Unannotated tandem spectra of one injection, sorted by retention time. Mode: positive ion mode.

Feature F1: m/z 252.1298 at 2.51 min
107.0571 11
108.0701 13
191.1553 21
198.9315 12
215.0291 10
216.9398 23
219.1507 53
234.1474 13
234.9520 100
235.9510 14
236.9444 8
237.1597 24
241.0408 9
252.1289 32

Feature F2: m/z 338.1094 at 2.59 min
124.0753 18
156.0126 21
181.0535 22
183.0743 24
217.0735 33
225.0457 20
243.0605 25
258.9634 42
261.0716 33
266.0303 18
294.9181 19
308.9099 18
312.9298 40
338.1086 100

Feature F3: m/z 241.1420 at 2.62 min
110.9762 13
121.0657 14
126.0558 100
149.0950 14
153.0206 12
166.0871 12
169.0780 19
181.0544 19
199.0637 47
207.0316 14
217.0753 63
225.0439 22
235.0883 12
241.1399 73

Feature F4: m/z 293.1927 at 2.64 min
81.0689 13
84.0813 14
99.0437 7
102.0922 58
123.1172 31
128.1070 9
145.0498 54
193.1400 10
197.0161 6
202.1080 100
203.1111 7
215.0239 10
258.9667 12
275.1395 9

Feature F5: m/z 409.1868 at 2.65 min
199.0650 6
209.0818 3
217.0748 11
225.0448 3
243.0544 21
244.0570 2
261.0656 23
262.0735 3
279.0897 4
391.1276 3
391.1954 100
392.1973 21
393.1965 5
407.1875 17

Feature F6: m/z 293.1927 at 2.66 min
81.0698 28
84.0812 18
102.0922 87
105.0327 14
123.1170 56
128.1067 12
145.0507 90
191.0833 22
202.1078 100
215.0220 26
233.9686 13
258.9630 18
275.1405 20
291.1335 22

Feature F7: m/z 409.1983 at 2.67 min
217.0770 5
225.0450 2
243.0555 7
261.0642 9
391.1944 89
392.2002 16
393.2003 3
407.1881 17
409.2010 100

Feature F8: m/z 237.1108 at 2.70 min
77.0386 10
105.0345 20
121.0750 9
126.0551 12
143.0019 8
153.0251 8
197.0150 8
198.9295 9
215.0260 14
216.9435 14
217.0749 10
219.1505 20
233.0702 8
234.9529 100

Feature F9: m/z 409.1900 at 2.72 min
158.9982 1
164.1051 1
203.0579 2
230.1381 2
237.1091 2
323.1220 2
323.1977 2
347.1659 2
370.8838 2
391.1959 63
392.1990 11
393.2104 2
407.1889 22
409.1893 100

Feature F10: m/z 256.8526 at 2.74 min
81.0684 14
84.0808 19
101.0221 7
102.0911 100
123.1172 45
128.1072 11
134.9995 6
145.0500 44
198.9337 7
202.1087 38
216.9416 7
233.0708 6
234.9519 52
252.9621 16

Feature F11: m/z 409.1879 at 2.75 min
98.9802 3
124.0398 4
151.0394 3
167.0693 5
217.0920 5
234.0901 3
275.1103 3
279.0918 3
363.1645 5
370.8903 5
391.1951 65
392.1983 15
407.1899 65
409.1920 100

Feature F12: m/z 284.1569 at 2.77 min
84.9600 4
107.0505 4
144.0656 6
167.0720 5
172.0606 9
197.0526 5
215.0605 9
233.0707 12
235.1440 5
247.1366 7
265.1433 100
266.1455 15
282.1409 8
284.1562 28

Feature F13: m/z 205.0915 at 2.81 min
84.9598 32
100.9920 47
113.0360 23
119.0025 50
126.0464 22
137.0135 23
139.0527 55
145.0182 52
161.0660 62
163.0293 100
174.9858 24
181.0389 73
183.0790 35
189.0447 46

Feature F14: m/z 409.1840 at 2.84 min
349.1849 25
350.1895 4
407.1905 100

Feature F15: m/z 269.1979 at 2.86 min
70.0654 59
105.0342 17
107.0492 14
141.0219 24
149.0613 21
159.0325 25
177.0431 26
191.1180 29
195.0542 43
205.1702 15
215.0222 15
251.1777 25
267.1248 28
267.1595 100

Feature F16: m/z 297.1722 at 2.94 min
102.0922 14
123.1181 16
191.1542 23
195.0341 15
202.1088 15
213.0441 38
231.0553 93
233.1665 15
237.1605 18
249.0652 68
261.1611 32
279.1717 57
295.1546 25
297.1706 100

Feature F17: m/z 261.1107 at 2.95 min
105.0353 10
145.0483 11
153.0218 10
159.0340 11
175.0282 16
175.0685 10
193.0417 17
193.0741 19
195.0328 24
209.0751 13
213.0441 44
219.0612 25
231.0549 100
249.0664 26

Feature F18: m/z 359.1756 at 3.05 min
163.0772 3
181.0543 6
199.0659 29
200.0682 2
215.0594 6
217.0761 81
218.0796 5
233.0720 8
235.0866 100
236.0901 6
359.1736 3

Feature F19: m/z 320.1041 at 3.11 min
98.9756 100
116.9863 49
158.9991 31
159.0830 43
167.0710 80
177.0075 29
181.0524 26
187.0760 35
204.0803 23
217.0779 27
219.1023 31
231.1046 20
235.0877 24
249.1151 68

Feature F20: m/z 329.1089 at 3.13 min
98.9758 100
116.9871 68
134.9978 38
149.0622 23
158.9975 32
159.0818 37
167.0716 96
177.0082 28
181.0503 24
181.0879 24
187.0758 29
211.1470 28
219.1032 25
249.1141 43

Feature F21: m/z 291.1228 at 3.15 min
102.0904 10
145.0509 19
151.0399 11
161.0669 10
163.0304 11
179.0034 25
197.0139 43
202.1070 11
203.0605 9
207.0557 10
215.0251 42
233.0729 13
247.1054 10
291.1225 100

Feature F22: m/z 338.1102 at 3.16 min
121.0652 30
137.0599 31
165.0542 38
167.0712 49
181.0500 49
215.0249 28
232.0703 43
258.9648 56
312.9269 61
319.1544 41
320.1564 35
321.1758 29
323.1941 31
338.1110 100

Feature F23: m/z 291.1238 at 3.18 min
109.1025 20
123.1164 16
125.0604 15
139.0534 13
145.0511 13
160.9910 13
163.0304 16
179.0031 30
197.0147 52
202.1115 13
215.0252 69
261.1028 16
269.1186 14
291.1241 100

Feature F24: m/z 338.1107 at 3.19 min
105.0344 50
151.0429 32
179.0741 35
181.0478 31
197.0129 52
215.0236 56
215.0616 30
237.1616 40
258.9606 34
259.0163 78
279.1137 33
319.2005 31
336.1889 31
338.1145 100

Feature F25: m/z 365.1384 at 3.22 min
131.0511 10
137.0608 9
151.0395 16
167.0714 29
181.0525 19
229.0773 15
243.0981 12
251.0936 14
261.1031 10
349.1626 17
349.2054 11
363.1469 14
363.1864 16
365.1435 100

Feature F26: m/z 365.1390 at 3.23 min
107.0860 10
137.0576 10
150.0914 10
151.0389 14
167.0711 70
181.0520 18
229.0773 20
247.0868 17
275.0797 18
349.1616 11
349.2030 12
363.1414 14
363.1898 13
365.1431 100

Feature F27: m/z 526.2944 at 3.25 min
123.0423 12
181.0506 21
251.1291 12
265.1082 18
265.1426 67
267.1587 83
268.1635 15
269.1385 14
269.1772 15
281.1382 14
283.1542 42
297.1700 10
323.1477 9
526.2953 100

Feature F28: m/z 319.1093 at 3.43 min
98.9756 27
153.0572 15
167.0354 37
167.0723 100
168.0742 23
190.0418 35
205.0848 14
217.0745 20
227.0248 22
227.0606 15
240.0860 57
245.0358 26
245.0728 32
263.0803 16

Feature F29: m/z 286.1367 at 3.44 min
98.9762 24
125.0611 36
127.0760 23
199.0667 22
209.1173 24
211.0830 25
213.0725 27
217.0786 25
229.0939 28
231.0840 33
245.0724 38
249.0946 22
257.0994 100
286.1349 53

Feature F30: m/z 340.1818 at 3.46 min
105.0344 89
163.0771 44
167.0715 35
181.0503 100
207.0567 24
215.0635 19
233.0750 32
240.0845 22
251.0834 29
257.0711 37
337.6738 59
338.1147 22
338.1700 58
340.1812 76

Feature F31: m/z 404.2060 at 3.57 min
89.0604 19
105.0339 14
149.0583 14
163.0780 26
167.0736 13
181.0532 18
245.0731 21
249.1065 13
257.1112 15
401.6966 16
402.1914 15
402.2467 13
402.2772 14
404.2066 100

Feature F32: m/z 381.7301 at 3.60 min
133.0872 44
161.0654 29
211.1449 29
225.1113 37
233.0716 39
240.1160 28
251.0825 66
258.1390 40
277.1013 38
359.1887 32
365.1943 41
379.1800 67
379.2113 100
380.2135 40

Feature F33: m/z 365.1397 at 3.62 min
167.0711 9
205.0652 4
219.0759 5
220.0897 4
233.0947 20
247.1109 4
289.1551 5
301.1042 5
317.1923 4
345.1844 37
346.1884 7
347.1904 8
349.2018 7
363.1950 100

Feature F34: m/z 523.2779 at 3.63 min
89.0596 4
133.0858 6
181.0510 6
233.0756 4
261.1295 5
267.1609 7
283.1547 22
319.1167 4
319.1543 5
498.2562 5
520.2702 39
520.7709 26
521.2717 14
523.2780 100

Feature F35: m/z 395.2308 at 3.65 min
89.0608 74
105.0340 55
124.0889 47
133.0871 99
163.0782 30
177.1143 48
197.0137 24
204.1083 28
236.1277 23
267.0568 22
285.0674 29
393.1597 67
393.1942 100
393.2272 71

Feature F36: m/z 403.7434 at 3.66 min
105.0345 100
133.0862 31
149.0610 42
163.0299 29
163.0768 25
179.0052 26
197.0128 49
207.0582 42
215.0249 71
230.0709 27
233.0780 64
251.0826 45
267.0579 59
285.0667 88

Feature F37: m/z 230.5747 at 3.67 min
77.0392 9
95.0500 11
105.0352 76
106.0389 7
117.0027 4
149.0616 26
160.9933 20
163.0302 8
179.0037 45
181.0407 5
197.0151 75
198.0184 7
215.0256 100
216.0292 9

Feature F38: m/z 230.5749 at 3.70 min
77.0395 9
95.0503 12
105.0353 79
106.0391 7
117.0025 5
149.0618 25
160.9936 21
163.0300 9
179.0040 45
181.0402 5
197.0150 74
198.0183 7
215.0256 100
216.0291 9

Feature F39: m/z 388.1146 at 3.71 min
105.0346 82
149.0616 30
153.0563 15
160.9935 11
163.0312 15
179.0040 23
181.0517 100
197.0148 38
215.0256 76
230.0738 21
267.0575 46
282.0875 36
285.0683 67
371.0829 12

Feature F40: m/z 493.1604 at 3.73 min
105.0349 7
153.0563 8
179.0034 6
181.0517 100
182.0553 11
185.0835 15
197.0148 11
215.0257 18
224.0544 10
267.0576 24
281.1390 5
285.0679 35
388.1152 20
403.0955 9

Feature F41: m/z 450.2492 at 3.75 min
89.0613 6
133.0880 7
144.0795 4
151.0418 3
177.1127 3
181.0508 4
233.0810 6
247.0922 3
251.0823 3
425.7289 2
447.2413 26
447.7433 15
448.2420 7
450.2491 100

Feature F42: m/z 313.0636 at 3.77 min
105.0345 49
109.1039 3
125.0625 4
149.0614 100
150.0643 6
151.0406 24
215.0235 4
229.0777 6
247.0894 7
293.0634 4
293.2268 4
301.1031 4
311.1539 6
311.1857 6

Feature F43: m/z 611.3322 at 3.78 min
89.0598 2
133.0869 3
261.1350 2
301.0978 2
349.1868 2
367.2099 1
393.2124 2
437.2396 2
481.2662 1
608.3232 38
608.8248 23
609.3270 12
609.8286 4
611.3320 100

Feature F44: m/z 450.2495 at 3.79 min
133.0867 14
149.0610 14
151.0401 21
181.0518 20
233.0811 32
247.0894 19
289.1054 27
301.1010 37
319.1110 12
433.2352 12
447.2065 21
447.2411 30
448.2328 21
450.2474 100

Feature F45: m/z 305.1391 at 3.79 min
98.9862 14
105.0348 14
111.0442 13
181.0492 15
181.1252 17
191.1113 22
199.0660 15
217.0796 25
235.0939 13
245.0731 14
247.0874 22
263.0816 13
303.1249 14
305.1398 100

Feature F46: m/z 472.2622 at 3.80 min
89.0608 5
133.0872 5
177.1155 6
233.0792 13
251.0833 4
261.1118 8
263.1279 4
265.1448 11
277.0980 5
301.1001 4
469.2562 22
469.7562 16
470.2539 9
472.2628 100

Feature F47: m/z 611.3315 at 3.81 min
89.0602 3
133.0880 4
299.1514 3
337.1075 3
349.1800 2
351.1819 3
367.2111 3
393.2133 2
437.2380 3
608.3243 35
608.8259 20
609.3271 13
609.8259 2
611.3329 100

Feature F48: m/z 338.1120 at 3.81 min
179.0043 32
197.0148 44
215.0262 68
221.0819 100
257.0760 28
258.9645 27
263.0941 25
275.0835 23
293.1569 28
318.2137 23
321.2211 34
335.1889 41
336.1926 98
338.1122 63

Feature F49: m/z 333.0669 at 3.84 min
105.0351 39
149.0616 91
150.0637 15
155.0401 14
173.0517 15
191.0635 42
209.0731 71
215.0265 27
247.0901 23
251.0953 26
251.1266 13
331.1569 23
331.2103 14
333.0677 100

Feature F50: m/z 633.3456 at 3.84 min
89.0604 2
133.0877 3
321.1725 3
323.1516 4
323.1864 2
333.0684 2
393.2168 2
437.2399 2
481.2676 2
630.3377 25
630.8391 14
631.3381 7
631.8373 2
633.3458 100

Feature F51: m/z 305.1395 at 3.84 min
81.0714 9
109.1014 8
173.0491 10
179.0035 21
181.0538 9
191.0654 8
197.0146 28
209.0721 14
215.0255 38
217.0779 22
239.0624 10
245.0763 10
303.1237 9
305.1407 100

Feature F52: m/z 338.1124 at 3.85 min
105.0345 21
179.0043 26
197.0152 45
215.0239 65
221.0826 46
222.0841 16
258.9669 20
285.0665 26
293.1605 37
293.2236 15
321.2228 47
335.1864 33
336.1908 100
338.1130 30

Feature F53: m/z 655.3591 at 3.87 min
89.0603 1
133.0868 2
205.0509 1
305.1622 1
311.0840 2
337.1092 3
338.1139 2
437.2439 1
481.2682 2
652.3516 23
652.8522 14
653.3530 7
653.8532 2
655.3591 100

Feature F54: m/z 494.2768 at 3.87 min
89.0619 5
181.0509 6
211.1463 6
215.0231 8
233.0803 8
249.1526 5
267.1573 7
311.0854 8
353.1339 6
385.0560 8
491.2684 20
491.7731 7
492.2647 15
494.2762 100

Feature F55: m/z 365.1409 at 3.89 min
179.0038 13
197.0140 21
207.0341 12
215.0254 32
225.0453 15
251.1292 100
265.1414 16
291.1640 11
293.1400 16
347.1852 30
349.2030 73
363.1830 60
363.2238 21
365.1425 80

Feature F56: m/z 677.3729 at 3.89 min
133.0880 2
335.1856 2
337.1090 3
351.1854 2
351.2196 4
365.1399 6
365.1973 2
367.2131 2
481.2660 2
674.3652 27
674.8650 17
675.3677 11
675.8660 4
677.3726 100

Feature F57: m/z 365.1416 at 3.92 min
165.0938 11
197.0157 10
209.0734 11
215.0270 17
225.0452 11
245.0732 10
249.1132 11
251.0898 11
251.1291 33
347.1870 22
349.2024 85
350.2093 13
363.1836 81
365.1451 100

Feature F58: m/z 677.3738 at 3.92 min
89.0607 4
133.0872 6
335.1863 6
337.1080 14
351.2186 6
363.1820 3
365.1434 18
365.1993 7
366.1463 5
367.2140 4
674.3643 27
674.8676 19
675.3663 11
677.3722 100

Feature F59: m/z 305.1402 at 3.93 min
105.0341 4
136.0776 3
179.0020 4
179.1334 3
197.0171 9
215.0260 9
217.0767 3
225.0472 5
260.2054 2
262.1862 3
288.1985 7
289.2016 3
303.1249 9
305.1406 100

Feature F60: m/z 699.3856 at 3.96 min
89.0611 6
133.0881 7
181.0526 5
277.1012 6
337.1113 4
349.1933 4
351.2223 3
481.2701 4
525.2908 3
696.3809 28
696.8817 17
697.2519 7
697.3860 11
699.3875 100

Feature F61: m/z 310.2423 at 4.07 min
119.0868 4
131.0879 5
133.1019 5
138.1304 29
150.1295 5
201.0450 4
261.1055 4
263.0821 10
264.2354 6
274.2186 5
291.2138 5
292.2321 100
293.2343 16
310.2416 72

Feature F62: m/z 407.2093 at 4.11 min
219.1520 13
223.0967 4
233.1173 8
237.1628 23
251.1291 61
252.1324 6
265.1469 5
293.1392 12
294.1439 4
389.1989 15
390.2014 3
405.1927 24
405.2284 14
407.2101 100

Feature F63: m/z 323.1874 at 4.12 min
105.0348 9
109.0654 7
123.0459 8
157.0791 6
215.0265 9
249.1501 37
257.1110 10
263.1308 5
301.1028 15
305.1786 9
306.2116 8
321.1409 9
321.1742 31
323.1867 100

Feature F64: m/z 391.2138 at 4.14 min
137.0613 2
167.0740 2
227.1349 3
235.0986 3
251.1292 6
301.1031 2
347.2239 2
373.2017 17
374.2021 4
375.2195 2
389.1628 4
389.2046 12
389.2571 22
391.2148 100

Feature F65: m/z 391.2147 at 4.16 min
107.0873 4
125.0981 4
171.1044 4
227.1317 7
233.0795 4
235.0959 10
245.1410 4
251.1290 9
373.2051 17
375.2262 4
389.1638 4
389.1992 17
389.2569 80
391.2154 100

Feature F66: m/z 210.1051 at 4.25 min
77.0401 6
84.9603 8
95.0510 16
105.0352 100
106.0384 10
115.0080 5
138.9643 5
149.0617 55
156.9766 10
158.9919 4
174.9889 25
184.9706 9
197.0530 4
201.0486 5

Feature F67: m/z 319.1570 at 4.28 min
105.0345 13
149.0591 9
151.0402 10
193.1014 8
203.0712 100
204.0753 9
211.0795 16
215.0597 9
217.0877 11
245.0844 15
247.0876 12
317.1436 13
317.1752 11
319.1551 35

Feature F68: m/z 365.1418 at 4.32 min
126.0935 6
162.0934 5
178.1243 9
180.1052 100
181.1074 10
209.1208 7
215.0272 6
220.1362 6
303.2123 6
307.1918 6
349.2055 6
363.1891 25
363.2201 34
365.1448 41

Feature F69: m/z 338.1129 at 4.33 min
105.0358 4
107.0865 3
151.0782 4
167.0758 3
197.0168 3
215.0271 7
258.9680 3
290.2160 8
319.2465 5
320.2263 3
335.1882 40
336.1915 100
336.2601 4
338.1155 11

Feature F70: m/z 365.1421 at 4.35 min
83.0872 5
138.0941 5
162.0929 5
178.1263 11
180.1054 100
181.1089 9
209.1174 6
238.1482 5
259.1360 7
290.2174 5
349.2046 8
363.1828 25
363.2226 34
365.1411 34

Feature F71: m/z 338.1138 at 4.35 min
123.0817 4
165.1394 7
167.0722 7
197.0166 8
215.0264 8
215.0623 4
217.0775 6
255.0959 11
273.1056 17
291.1161 28
319.2427 5
335.1882 38
336.1919 100
338.1143 9

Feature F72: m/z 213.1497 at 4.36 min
77.0399 6
84.9612 11
95.0498 10
105.0357 100
106.0389 9
107.0390 3
149.0614 41
150.0657 6
157.0190 3
166.1259 22
171.0333 4
175.0309 5
203.0614 4
207.0573 3

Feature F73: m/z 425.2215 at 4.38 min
123.0451 5
125.0989 3
199.1012 3
209.0826 10
227.1317 4
231.0594 3
245.0748 3
249.0723 4
263.0836 3
291.1156 5
422.2353 4
423.2077 25
423.2414 24
425.2206 100

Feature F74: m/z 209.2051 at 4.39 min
77.0403 9
84.9617 5
91.0576 4
95.0514 12
105.0350 78
135.1192 5
138.9683 5
139.1244 7
149.0623 33
152.1335 47
165.1417 8
174.9875 26
184.9693 4
209.2041 100

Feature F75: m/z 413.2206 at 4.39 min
121.1034 3
149.0977 5
203.1310 3
211.1492 4
255.0982 4
263.0875 3
291.1227 4
410.2247 4
410.2701 4
410.2956 4
411.2070 13
411.2407 8
411.2830 9
413.2197 100

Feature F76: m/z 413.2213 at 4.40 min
121.1037 4
125.0973 4
149.0985 7
163.1151 4
197.0170 4
211.0958 4
215.0271 4
291.1209 5
351.1464 4
410.2706 4
411.2044 26
411.2424 11
411.2917 5
413.2212 100

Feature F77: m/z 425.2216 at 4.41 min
209.0815 10
215.0275 5
227.0619 4
227.1314 4
231.0555 5
245.0748 4
249.0705 4
263.0838 7
351.2219 6
422.2381 6
422.2631 5
423.2083 38
423.2396 33
425.2224 100

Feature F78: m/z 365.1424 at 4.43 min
105.0350 16
160.9955 12
179.0056 24
193.1353 14
197.0170 51
211.1496 14
215.0269 100
245.0756 12
313.0973 11
349.2061 20
363.1845 53
363.2239 56
363.2697 16
365.1422 80

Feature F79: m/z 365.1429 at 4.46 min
179.0036 30
197.0163 57
215.0264 60
229.0815 15
243.1046 14
255.0959 17
263.0862 15
269.1128 20
287.1217 26
349.1760 24
349.2069 22
363.1856 96
363.2187 73
365.1435 100

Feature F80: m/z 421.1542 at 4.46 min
107.0874 2
145.1050 2
149.0979 2
163.0787 2
163.1149 2
223.0973 2
229.0766 3
261.1124 4
335.1891 4
401.2424 3
403.2257 2
418.2317 2
419.2470 53
421.1543 100

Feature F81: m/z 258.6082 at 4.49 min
95.0502 5
105.0358 69
106.0393 7
133.0191 5
160.9946 19
163.0786 21
179.0050 36
197.0162 78
198.0194 5
211.0324 7
215.0272 100
216.0310 8
229.0435 6
233.0372 6

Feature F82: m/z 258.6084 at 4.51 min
95.0511 6
105.0357 63
106.0391 6
160.9942 19
163.0784 13
179.0054 41
191.0626 4
197.0162 68
198.0193 6
211.0324 7
215.0271 100
216.0302 8
229.0435 5
233.0385 7

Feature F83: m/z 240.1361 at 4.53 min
77.0401 4
95.0507 5
105.0355 100
106.0389 11
163.0789 24
164.0825 4

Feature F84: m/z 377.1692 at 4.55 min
105.0354 33
160.9950 6
179.0055 16
191.0638 7
197.0163 28
197.0875 4
209.0733 11
215.0271 49
255.0585 4
258.1071 100
259.1094 4
295.0921 21
313.1024 29
314.1054 4

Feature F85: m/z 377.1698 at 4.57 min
105.0355 29
160.9943 9
179.0057 20
191.0634 9
197.0166 41
197.0876 19
206.0927 9
209.0733 11
215.0273 62
258.1076 100
259.1099 5
277.0806 8
295.0916 40
313.1023 25

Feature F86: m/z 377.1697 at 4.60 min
105.0356 26
145.0731 9
160.9946 12
179.0056 27
191.0630 12
197.0165 48
197.0878 22
206.0930 14
209.0731 11
215.0272 70
258.1073 100
277.0811 11
295.0918 54
313.1021 28

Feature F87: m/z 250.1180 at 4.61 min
105.0354 98
163.0795 13
179.0071 16
181.0402 45
197.0175 26
199.0495 100
200.0522 13
215.0272 30
221.0713 26
227.0647 15
231.0595 13
237.0652 26
239.0817 55
245.0765 18

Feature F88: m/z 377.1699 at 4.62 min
105.0358 26
145.0731 10
160.9948 12
179.0054 27
191.0633 11
197.0165 46
197.0875 23
206.0926 12
209.0735 11
215.0272 70
258.1075 100
277.0806 10
295.0917 55
313.1024 31

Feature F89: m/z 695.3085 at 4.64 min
263.0863 3
287.0860 5
301.1024 7
305.0960 3
319.1133 2
353.2372 3
367.2144 2
369.2037 16
370.2040 2
387.2130 42
388.2151 4
457.1833 100
458.1878 23
459.1866 4

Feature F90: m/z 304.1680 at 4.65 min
105.0354 30
160.9953 18
179.0060 38
191.0627 17
197.0168 68
213.0844 13
215.0272 100
231.0956 24
247.0900 29
251.1021 17
269.1122 60
271.1265 12
287.1218 69
295.0905 16

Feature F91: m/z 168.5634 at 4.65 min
77.0407 14
81.0741 6
84.9608 29
95.0509 34
105.0361 100
106.0388 6
112.9934 22
115.0077 11
120.9848 6
128.9878 6
131.0052 16
133.0191 15
146.9990 8
149.0163 21

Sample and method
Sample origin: Homo sapiens
Instrument: impact
Study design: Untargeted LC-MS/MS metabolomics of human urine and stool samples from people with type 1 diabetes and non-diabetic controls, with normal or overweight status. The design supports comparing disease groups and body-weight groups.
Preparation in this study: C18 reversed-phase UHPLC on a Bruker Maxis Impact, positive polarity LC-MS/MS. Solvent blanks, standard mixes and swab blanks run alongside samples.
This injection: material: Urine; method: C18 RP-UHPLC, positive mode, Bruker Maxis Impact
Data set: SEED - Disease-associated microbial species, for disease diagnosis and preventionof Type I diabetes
